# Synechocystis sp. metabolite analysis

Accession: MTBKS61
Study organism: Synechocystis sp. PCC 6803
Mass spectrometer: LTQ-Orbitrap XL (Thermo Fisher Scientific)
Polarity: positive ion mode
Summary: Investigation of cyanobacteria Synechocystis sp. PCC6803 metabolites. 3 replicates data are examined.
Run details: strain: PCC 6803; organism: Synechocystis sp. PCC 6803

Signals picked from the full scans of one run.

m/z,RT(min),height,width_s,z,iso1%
811.3912,23.00,3.1e4,55,-,-
674.0346,23.06,5.0e4,49,-,-
667.2292,23.11,2.2e5,32,1,26
217.1046,23.11,1.7e5,791,-,-
667.1133,23.11,7.2e4,23,-,-
361.0777,23.11,6.0e4,29,-,-
1115.0533,23.11,5.3e4,223,-,-
457.1684,23.11,3.1e4,23,-,-
837.3745,23.11,3.0e4,36,-,-
229.0879,23.17,1.2e5,26,2,25
571.2457,23.17,9.3e4,20,1,23
268.0944,23.17,4.1e4,13,-,-
361.2347,23.17,3.2e4,243,-,-
652.0527,23.22,1.2e5,54,-,-
204.9668,23.22,4.2e4,112,-,-
627.1747,23.22,3.5e4,23,-,-
665.1517,23.27,1.8e5,23,1,21
1146.7540,23.27,1.6e5,238,-,-
321.0806,23.27,1.3e5,26,2,22
249.2059,23.27,1.0e5,754,-,-
687.1337,23.27,8.2e4,23,1,17
252.2168,23.27,7.8e4,250,-,-
349.0480,23.27,6.7e4,23,-,-
207.1590,23.27,5.5e4,351,-,-
430.1552,23.27,5.2e4,16,-,-
322.0971,23.27,5.1e4,19,-,-
322.0812,23.27,5.0e4,19,-,-
655.1995,23.27,4.7e4,19,-,-
1114.5519,23.27,3.6e4,115,1,84
322.0786,23.27,3.5e4,62,-,-
843.4539,23.27,3.2e4,248,-,-
609.2617,23.27,3.2e4,189,-,-
183.9883,23.27,3.0e4,23,-,-
376.0494,23.27,2.9e4,74,-,-
684.2557,23.33,1.6e5,29,1,28
649.2185,23.33,7.6e4,32,-,-
1619.8225,23.33,7.2e4,262,-,-
322.0617,23.33,4.7e4,45,2,29
240.1805,23.33,4.3e4,62,-,-
682.9822,23.33,3.5e4,54,-,-
